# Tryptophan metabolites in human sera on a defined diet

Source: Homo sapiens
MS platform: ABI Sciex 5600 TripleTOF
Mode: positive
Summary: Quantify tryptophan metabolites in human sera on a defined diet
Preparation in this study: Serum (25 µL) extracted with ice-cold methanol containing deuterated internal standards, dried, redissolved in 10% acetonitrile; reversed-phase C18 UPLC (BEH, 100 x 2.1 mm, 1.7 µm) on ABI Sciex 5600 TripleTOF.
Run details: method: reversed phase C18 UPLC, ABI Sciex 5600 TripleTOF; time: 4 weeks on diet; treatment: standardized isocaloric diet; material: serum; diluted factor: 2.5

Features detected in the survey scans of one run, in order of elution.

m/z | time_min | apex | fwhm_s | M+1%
255.258 | 14.95 | 1.1e2 | 18 | -
431.397 | 14.95 | 8.7e1 | 11 | -
164.121 | 14.99 | 7.3e2 | 7 | -
119.096 | 14.99 | 6.5e2 | 14 | -
368.260 | 14.99 | 6.4e2 | 11 | 26
123.127 | 14.99 | 6.0e2 | 9 | -
147.130 | 14.99 | 5.5e2 | 9 | -
330.300 | 14.99 | 5.4e2 | 14 | -
114.100 | 14.99 | 5.3e2 | 11 | -
77.044 | 14.99 | 4.7e2 | 11 | -
296.291 | 14.99 | 4.6e2 | 16 | -
375.291 | 14.99 | 3.9e2 | 18 | -
97.109 | 14.99 | 3.3e2 | 16 | -
85.071 | 14.99 | 3.3e2 | 23 | -
460.387 | 14.99 | 2.0e2 | 16 | -
485.449 | 15.03 | 5.6e2 | 9 | -
463.391 | 15.03 | 2.5e2 | 28 | -
459.303 | 15.03 | 1.7e2 | 25 | -
472.384 | 15.03 | 1.6e2 | 11 | -
453.357 | 15.03 | 1.3e2 | 30 | -
405.379 | 15.03 | 1.1e2 | 30 | -
305.282 | 15.03 | 1.0e2 | 14 | -
468.901 | 15.03 | 9.6e1 | 14 | -
371.144 | 15.03 | 9.2e1 | 21 | -
279.123 | 15.03 | 9.1e1 | 23 | -
280.293 | 15.07 | 5.8e2 | 25 | -
471.373 | 15.07 | 4.8e2 | 11 | 31
422.812 | 15.07 | 4.2e2 | 48 | -
479.893 | 15.07 | 3.6e2 | 14 | 75
300.262 | 15.07 | 3.4e2 | 25 | -
195.122 | 15.07 | 2.2e2 | 69 | -
419.798 | 15.07 | 1.9e2 | 55 | -
150.142 | 15.07 | 1.7e2 | 62 | -
239.262 | 15.07 | 1.6e2 | 30 | -
151.125 | 15.07 | 1.5e2 | 60 | -
439.339 | 15.07 | 1.5e2 | 37 | -
485.695 | 15.07 | 1.5e2 | 21 | -
453.367 | 15.07 | 1.3e2 | 16 | -
423.395 | 15.07 | 1.1e2 | 18 | -
391.881 | 15.07 | 7.7e1 | 21 | -
235.194 | 15.07 | 7.0e1 | 11 | -
220.204 | 15.07 | 6.6e1 | 14 | -
362.307 | 15.10 | 2.6e2 | 9 | -
341.342 | 15.10 | 2.5e2 | 14 | -
487.353 | 15.10 | 2.4e2 | 37 | -
487.384 | 15.10 | 2.0e2 | 9 | -
433.341 | 15.10 | 1.1e2 | 28 | -
460.356 | 15.14 | 7.2e2 | 11 | 40
281.694 | 15.14 | 5.5e2 | 14 | -
496.431 | 15.14 | 2.7e2 | 12 | -
243.237 | 15.14 | 2.1e2 | 18 | -
470.684 | 15.14 | 2.1e2 | 11 | -
457.878 | 15.14 | 2.1e2 | 18 | -
449.363 | 15.14 | 1.9e2 | 21 | -
141.104 | 15.14 | 1.9e2 | 11 | -
158.132 | 15.14 | 1.7e2 | 14 | -
399.312 | 15.14 | 1.5e2 | 14 | -
491.354 | 15.14 | 1.1e2 | 23 | -
377.308 | 15.14 | 8.9e1 | 18 | -
378.871 | 15.14 | 8.7e1 | 44 | -
261.249 | 15.18 | 5.6e2 | 18 | 20
323.255 | 15.18 | 4.1e2 | 9 | -
463.358 | 15.18 | 3.6e2 | 9 | -
433.426 | 15.18 | 2.8e2 | 28 | -
295.258 | 15.18 | 2.4e2 | 18 | -
361.313 | 15.18 | 2.2e2 | 18 | -
311.215 | 15.18 | 1.6e2 | 14 | -
454.348 | 15.18 | 1.3e2 | 21 | -
420.797 | 15.18 | 1.3e2 | 21 | -
266.279 | 15.18 | 1.3e2 | 16 | -
277.246 | 15.18 | 1.2e2 | 30 | -
456.009 | 15.18 | 9.3e1 | 18 | -
91.061 | 15.22 | 5.6e2 | 11 | -
111.090 | 15.22 | 4.3e2 | 9 | -
81.076 | 15.22 | 4.2e2 | 11 | -
257.202 | 15.22 | 1.6e2 | 30 | -
118.133 | 15.22 | 5.9e1 | 18 | -
219.233 | 15.26 | 7.8e2 | 16 | -
294.274 | 15.26 | 4.2e2 | 7 | -
181.105 | 15.26 | 2.4e2 | 21 | -
399.390 | 15.26 | 2.1e2 | 11 | -
445.422 | 15.26 | 1.6e2 | 32 | -
163.162 | 15.26 | 8.8e1 | 25 | -
281.278 | 15.30 | 6.3e2 | 14 | -
321.275 | 15.30 | 6.0e2 | 9 | -
227.223 | 15.30 | 3.3e2 | 11 | -
276.259 | 15.30 | 2.7e2 | 16 | -
299.291 | 15.30 | 1.9e2 | 14 | -
229.166 | 15.30 | 1.8e2 | 11 | -
425.833 | 15.30 | 9.9e1 | 32 | -
482.876 | 15.30 | 9.2e1 | 11 | -
333.317 | 15.33 | 4.1e2 | 11 | -
438.343 | 15.33 | 2.7e2 | 23 | -
334.309 | 15.33 | 2.1e2 | 28 | -
447.434 | 15.33 | 2.0e2 | 76 | -
365.306 | 15.33 | 1.3e2 | 51 | -
257.275 | 15.33 | 9.0e1 | 23 | -
404.831 | 15.33 | 8.6e1 | 23 | -
411.311 | 15.37 | 6.0e2 | 92 | -
117.080 | 15.37 | 3.4e2 | 9 | -
337.200 | 15.37 | 2.1e2 | 11 | -
315.291 | 15.37 | 1.5e2 | 21 | -
327.255 | 15.37 | 1.0e2 | 25 | -
343.233 | 15.37 | 8.7e1 | 32 | -
386.380 | 15.37 | 8.0e1 | 23 | -
180.118 | 15.41 | 3.2e2 | 14 | -
471.351 | 15.41 | 3.2e2 | 9 | -
447.397 | 15.41 | 3.0e2 | 21 | -
223.193 | 15.41 | 1.6e2 | 18 | -
128.119 | 15.41 | 1.5e2 | 21 | -
405.417 | 15.41 | 1.3e2 | 37 | -
421.414 | 15.41 | 7.8e1 | 16 | -
167.050 | 15.41 | 6.6e1 | 25 | -
242.273 | 15.45 | 7.6e2 | 9 | -
111.126 | 15.45 | 1.9e2 | 14 | -
291.183 | 15.45 | 1.9e2 | 9 | -
447.400 | 15.49 | 2.4e2 | 23 | -
416.359 | 15.49 | 1.2e2 | 14 | -
241.278 | 15.49 | 8.0e1 | 37 | -
402.307 | 15.49 | 5.7e1 | 11 | -
175.163 | 15.49 | 5.7e1 | 18 | -
337.308 | 15.53 | 1.1e2 | 7 | -
425.360 | 15.53 | 1.0e2 | 18 | -
497.389 | 15.53 | 9.9e1 | 16 | -
57.056 | 15.53 | 7.1e1 | 51 | -
103.963 | 15.53 | 5.9e1 | 21 | -
185.134 | 15.53 | 5.1e1 | 21 | -
468.443 | 15.56 | 4.2e2 | 9 | -
489.412 | 15.56 | 3.2e2 | 14 | -
433.420 | 15.56 | 2.7e2 | 25 | -
379.324 | 15.56 | 1.9e2 | 18 | -
209.211 | 15.56 | 1.7e2 | 14 | -
495.444 | 15.56 | 1.4e2 | 16 | -
283.205 | 15.56 | 1.3e2 | 39 | -
341.131 | 15.56 | 1.2e2 | 60 | -
459.302 | 15.56 | 1.1e2 | 14 | -
393.375 | 15.56 | 1.0e2 | 53 | -
211.191 | 15.56 | 6.1e1 | 37 | -
385.337 | 15.60 | 5.2e2 | 11 | -
335.163 | 15.60 | 2.2e2 | 113 | -
226.205 | 15.60 | 1.2e2 | 21 | -
118.096 | 15.60 | 1.1e2 | 57 | -
125.106 | 15.60 | 1.1e2 | 28 | -
164.160 | 15.60 | 9.0e1 | 94 | -
136.074 | 15.60 | 7.5e1 | 51 | -
417.350 | 15.60 | 7.1e1 | 14 | -
199.114 | 15.60 | 6.9e1 | 25 | -
61.011 | 15.60 | 4.2e1 | 21 | -
427.354 | 15.64 | 3.8e2 | 28 | 42
407.387 | 15.64 | 3.1e2 | 16 | -
380.252 | 15.64 | 2.8e2 | 16 | -
366.302 | 15.64 | 2.1e2 | 28 | -
424.413 | 15.64 | 2.0e2 | 23 | -
489.382 | 15.64 | 1.9e2 | 23 | -
395.260 | 15.64 | 1.5e2 | 12 | -
321.246 | 15.64 | 1.5e2 | 12 | -
463.393 | 15.64 | 1.3e2 | 30 | -
403.402 | 15.64 | 1.2e2 | 18 | -
129.102 | 15.64 | 1.1e2 | 25 | -
300.176 | 15.64 | 9.0e1 | 30 | -
199.226 | 15.64 | 8.3e1 | 11 | -
495.186 | 15.68 | 5.2e2 | 9 | -
213.207 | 15.68 | 4.4e2 | 16 | -
199.189 | 15.68 | 4.1e2 | 16 | -
227.224 | 15.68 | 3.5e2 | 18 | -
185.172 | 15.68 | 3.4e2 | 14 | -
171.154 | 15.68 | 3.0e2 | 16 | -
214.204 | 15.68 | 2.7e2 | 14 | -
327.260 | 15.68 | 2.6e2 | 18 | -
305.279 | 15.68 | 2.5e2 | 21 | -
339.220 | 15.68 | 2.3e2 | 23 | 26
181.176 | 15.68 | 2.1e2 | 18 | -
157.137 | 15.68 | 2.0e2 | 16 | -
195.193 | 15.68 | 1.8e2 | 16 | -
167.159 | 15.68 | 1.7e2 | 18 | -
143.120 | 15.68 | 1.6e2 | 16 | -
363.343 | 15.68 | 1.5e2 | 21 | -
467.347 | 15.68 | 1.5e2 | 14 | -
241.242 | 15.68 | 1.5e2 | 16 | -
236.191 | 15.68 | 1.5e2 | 60 | -
293.173 | 15.68 | 1.1e2 | 18 | -
200.187 | 15.68 | 1.0e2 | 34 | -
141.176 | 15.68 | 9.5e1 | 16 | -
354.225 | 15.68 | 7.8e1 | 16 | -
115.085 | 15.68 | 7.6e1 | 12 | -
107.094 | 15.68 | 4.9e1 | 18 | -
441.347 | 15.72 | 3.0e2 | 87 | -
273.196 | 15.72 | 9.3e1 | 46 | -
155.194 | 15.72 | 7.9e1 | 12 | -
383.252 | 15.72 | 6.6e1 | 16 | -
136.124 | 15.76 | 1.6e2 | 32 | -
406.888 | 15.76 | 1.5e2 | 136 | -
177.181 | 15.76 | 1.3e2 | 41 | -
179.160 | 15.76 | 1.1e2 | 53 | -
379.359 | 15.76 | 9.2e1 | 21 | -
126.972 | 15.76 | 8.7e1 | 71 | -
221.176 | 15.76 | 7.8e1 | 28 | -
194.135 | 15.76 | 6.8e1 | 12 | -
178.178 | 15.76 | 6.5e1 | 25 | -
97.072 | 15.76 | 5.6e1 | 34 | -
255.224 | 15.76 | 5.1e1 | 18 | -
471.187 | 15.79 | 7.5e2 | 9 | -
377.364 | 15.79 | 6.0e2 | 14 | -
433.415 | 15.79 | 2.8e2 | 25 | -
393.133 | 15.79 | 2.4e2 | 9 | -
311.290 | 15.79 | 2.0e2 | 21 | -
386.374 | 15.79 | 1.6e2 | 23 | -
355.325 | 15.79 | 1.5e2 | 28 | -
489.883 | 15.79 | 1.3e2 | 12 | -
313.179 | 15.79 | 1.1e2 | 32 | -
166.183 | 15.79 | 7.8e1 | 30 | -
151.126 | 15.79 | 7.4e1 | 67 | -
493.173 | 15.83 | 3.2e2 | 14 | -
291.301 | 15.83 | 2.2e2 | 12 | -
445.417 | 15.83 | 2.0e2 | 18 | -
351.288 | 15.83 | 2.0e2 | 12 | -
391.378 | 15.83 | 1.9e2 | 18 | -
398.809 | 15.83 | 1.3e2 | 46 | -
477.370 | 15.83 | 1.2e2 | 18 | -
443.383 | 15.83 | 1.2e2 | 12 | -
199.206 | 15.83 | 9.9e1 | 30 | -
378.868 | 15.83 | 9.8e1 | 11 | -
277.246 | 15.83 | 9.6e1 | 21 | -
203.200 | 15.83 | 9.3e1 | 34 | -
205.215 | 15.83 | 7.9e1 | 44 | -
426.338 | 15.83 | 6.9e1 | 16 | -
400.378 | 15.83 | 5.8e1 | 21 | -
429.368 | 15.87 | 6.9e2 | 9 | -
285.309 | 15.87 | 5.6e2 | 23 | 20
341.307 | 15.87 | 5.1e2 | 9 | -
467.356 | 15.87 | 4.2e2 | 7 | -
398.889 | 15.87 | 3.2e2 | 106 | -
297.274 | 15.87 | 3.0e2 | 11 | -
409.341 | 15.87 | 2.3e2 | 18 | -
279.262 | 15.87 | 2.2e2 | 34 | -
305.189 | 15.87 | 1.9e2 | 25 | -
395.413 | 15.87 | 1.2e2 | 30 | -
493.441 | 15.87 | 1.1e2 | 18 | -
283.145 | 15.87 | 8.8e1 | 25 | -
307.295 | 15.87 | 8.6e1 | 25 | -
449.414 | 15.91 | 1.8e2 | 21 | -
383.331 | 15.91 | 1.8e2 | 18 | -
465.409 | 15.91 | 1.8e2 | 28 | -
442.354 | 15.91 | 1.7e2 | 25 | -
382.268 | 15.91 | 1.1e2 | 18 | -
427.298 | 15.91 | 1.0e2 | 16 | -
361.354 | 15.91 | 9.3e1 | 16 | -
490.412 | 15.91 | 8.9e1 | 25 | -
184.187 | 15.95 | 7.8e2 | 28 | -
159.624 | 15.95 | 4.5e2 | 16 | -
163.163 | 15.95 | 2.5e2 | 46 | -
212.222 | 15.95 | 2.0e2 | 18 | -
100.083 | 15.95 | 7.3e1 | 34 | -
198.205 | 15.99 | 7.3e2 | 25 | -
170.170 | 15.99 | 5.8e2 | 28 | -
156.152 | 15.99 | 5.5e2 | 14 | 19
165.180 | 15.99 | 4.5e2 | 16 | -
151.162 | 15.99 | 1.9e2 | 28 | -
189.182 | 15.99 | 1.9e2 | 25 | -
257.202 | 15.99 | 1.3e2 | 11 | -
369.353 | 15.99 | 1.0e2 | 11 | -
341.343 | 16.02 | 3.7e2 | 16 | -
435.323 | 16.02 | 3.2e2 | 14 | -
137.144 | 16.02 | 1.5e2 | 14 | -
280.195 | 16.02 | 9.8e1 | 32 | -
133.113 | 16.02 | 8.5e1 | 34 | -
224.224 | 16.06 | 4.7e2 | 16 | -
289.234 | 16.06 | 4.0e2 | 9 | -
210.207 | 16.06 | 3.8e2 | 25 | -
142.135 | 16.06 | 3.4e2 | 16 | -
238.242 | 16.06 | 3.3e2 | 16 | -
196.189 | 16.06 | 3.3e2 | 16 | -
128.118 | 16.06 | 2.7e2 | 14 | -
182.171 | 16.06 | 2.4e2 | 14 | -
262.281 | 16.06 | 2.3e2 | 9 | -
149.146 | 16.06 | 2.0e2 | 28 | -
364.257 | 16.06 | 1.8e2 | 25 | -
123.128 | 16.06 | 1.7e2 | 16 | -
168.154 | 16.06 | 1.5e2 | 23 | -
217.217 | 16.06 | 1.4e2 | 23 | -
301.173 | 16.06 | 1.2e2 | 44 | -
207.195 | 16.06 | 1.2e2 | 39 | -
179.196 | 16.10 | 4.5e2 | 25 | -
175.164 | 16.10 | 1.5e2 | 32 | -
161.147 | 16.10 | 1.5e2 | 41 | -
342.345 | 16.10 | 1.4e2 | 16 | -
220.203 | 16.10 | 1.1e2 | 48 | -
154.137 | 16.10 | 8.9e1 | 30 | -
407.328 | 16.10 | 6.7e1 | 14 | -
487.400 | 16.14 | 4.0e2 | 23 | -
349.219 | 16.14 | 3.0e2 | 14 | -
359.358 | 16.14 | 2.5e2 | 23 | -
217.127 | 16.14 | 2.2e2 | 9 | -
391.372 | 16.14 | 2.1e2 | 34 | -
167.086 | 16.14 | 1.6e2 | 39 | -
295.182 | 16.14 | 1.2e2 | 14 | -
253.244 | 16.14 | 1.1e2 | 25 | -
275.193 | 16.14 | 1.0e2 | 28 | -
337.313 | 16.14 | 8.8e1 | 21 | -
350.293 | 16.14 | 8.1e1 | 25 | -
338.210 | 16.14 | 7.1e1 | 14 | -
108.089 | 16.18 | 3.6e2 | 28 | -
310.344 | 16.18 | 2.6e2 | 18 | -
344.328 | 16.18 | 2.0e2 | 37 | -
425.834 | 16.18 | 9.3e1 | 46 | -
255.224 | 16.22 | 4.5e2 | 16 | 36
393.377 | 16.22 | 1.2e2 | 18 | -
241.278 | 16.22 | 5.7e1 | 23 | -
250.204 | 16.25 | 7.6e2 | 11 | -
352.359 | 16.25 | 7.5e2 | 9 | 32
374.345 | 16.25 | 7.0e2 | 14 | -
266.201 | 16.25 | 5.0e2 | 14 | -
193.178 | 16.25 | 2.0e2 | 44 | -
431.402 | 16.25 | 1.2e2 | 21 | -
383.337 | 16.25 | 1.1e2 | 21 | -
280.190 | 16.25 | 1.1e2 | 28 | -
185.190 | 16.25 | 9.2e1 | 34 | -
378.869 | 16.25 | 8.9e1 | 23 | -
348.319 | 16.25 | 8.3e1 | 18 | -
463.399 | 16.25 | 7.5e1 | 28 | -
477.445 | 16.29 | 1.8e2 | 16 | -
285.162 | 16.29 | 7.4e1 | 18 | -
371.202 | 16.29 | 6.9e1 | 12 | -
236.189 | 16.33 | 2.0e2 | 18 | -
177.144 | 16.33 | 9.5e1 | 14 | -
496.396 | 16.33 | 9.4e1 | 18 | -
423.822 | 16.33 | 8.5e1 | 32 | -
305.281 | 16.33 | 8.1e1 | 23 | -
420.368 | 16.33 | 7.5e1 | 11 | -
427.297 | 16.33 | 4.8e1 | 18 | -
283.294 | 16.37 | 6.3e2 | 14 | 19
447.395 | 16.37 | 1.2e2 | 14 | -
266.284 | 16.37 | 1.2e2 | 21 | -
239.262 | 16.37 | 1.2e2 | 9 | -
311.288 | 16.37 | 1.1e2 | 30 | -
406.838 | 16.37 | 1.1e2 | 9 | -
361.205 | 16.37 | 1.1e2 | 14 | -
379.359 | 16.37 | 1.1e2 | 23 | -
406.386 | 16.41 | 2.7e2 | 60 | -
305.191 | 16.41 | 2.3e2 | 16 | -
333.313 | 16.41 | 1.9e2 | 16 | -
395.408 | 16.41 | 1.7e2 | 28 | -
387.298 | 16.41 | 1.7e2 | 14 | -
372.358 | 16.41 | 1.1e2 | 39 | -
339.223 | 16.41 | 1.0e2 | 12 | -
371.863 | 16.41 | 1.0e2 | 51 | -
220.134 | 16.41 | 9.6e1 | 37 | -
411.817 | 16.41 | 9.3e1 | 23 | -
239.115 | 16.41 | 7.7e1 | 25 | -
426.368 | 16.41 | 7.7e1 | 14 | -
188.072 | 16.41 | 7.2e1 | 9 | -
164.159 | 16.41 | 6.7e1 | 23 | -
69.998 | 16.41 | 6.4e1 | 28 | -
279.122 | 16.41 | 6.4e1 | 23 | -
99.977 | 16.41 | 6.3e1 | 32 | -
390.815 | 16.41 | 6.2e1 | 18 | -
84.003 | 16.41 | 6.2e1 | 28 | -
100.964 | 16.41 | 5.5e1 | 14 | -
364.335 | 16.41 | 5.4e1 | 18 | -
84.965 | 16.41 | 5.3e1 | 30 | -
377.309 | 16.45 | 4.5e2 | 9 | -
398.809 | 16.45 | 2.3e2 | 28 | -
342.815 | 16.45 | 1.7e2 | 21 | -
321.276 | 16.45 | 1.5e2 | 14 | -
425.330 | 16.45 | 1.4e2 | 25 | -
407.393 | 16.45 | 1.4e2 | 37 | 55
405.417 | 16.45 | 1.4e2 | 23 | -
433.379 | 16.45 | 1.1e2 | 21 | -
371.142 | 16.45 | 6.7e1 | 60 | -
378.304 | 16.48 | 7.6e2 | 11 | -
340.321 | 16.48 | 6.5e2 | 9 | -
147.130 | 16.48 | 5.0e2 | 11 | -
170.170 | 16.48 | 4.8e2 | 9 | -
403.398 | 16.48 | 4.7e2 | 9 | -
124.097 | 16.48 | 4.1e2 | 32 | -
153.142 | 16.48 | 3.7e2 | 9 | -
121.111 | 16.48 | 2.4e2 | 14 | -
171.175 | 16.48 | 1.9e2 | 12 | -
81.076 | 16.48 | 1.8e2 | 11 | -
195.121 | 16.48 | 1.6e2 | 32 | -
396.297 | 16.48 | 1.5e2 | 14 | -
391.379 | 16.48 | 1.5e2 | 23 | -
386.380 | 16.48 | 1.3e2 | 41 | -
171.116 | 16.48 | 1.0e2 | 28 | -
220.132 | 16.48 | 6.2e1 | 18 | -
435.320 | 16.52 | 7.1e2 | 16 | -
158.977 | 16.52 | 5.4e1 | 18 | -
244.216 | 16.60 | 7.0e2 | 9 | -
250.204 | 16.60 | 5.6e2 | 16 | -
419.363 | 16.60 | 4.3e2 | 55 | -
482.461 | 16.60 | 2.2e2 | 16 | -
395.324 | 16.60 | 8.6e1 | 21 | -
237.172 | 16.60 | 8.3e1 | 16 | -
348.327 | 16.60 | 6.6e1 | 14 | -
226.202 | 16.64 | 7.2e2 | 11 | -
80.055 | 16.64 | 2.7e2 | 41 | -
211.190 | 16.64 | 2.2e2 | 11 | -
55.011 | 16.64 | 1.7e2 | 41 | -
243.236 | 16.64 | 1.7e2 | 16 | -
341.192 | 16.64 | 1.4e2 | 11 | -
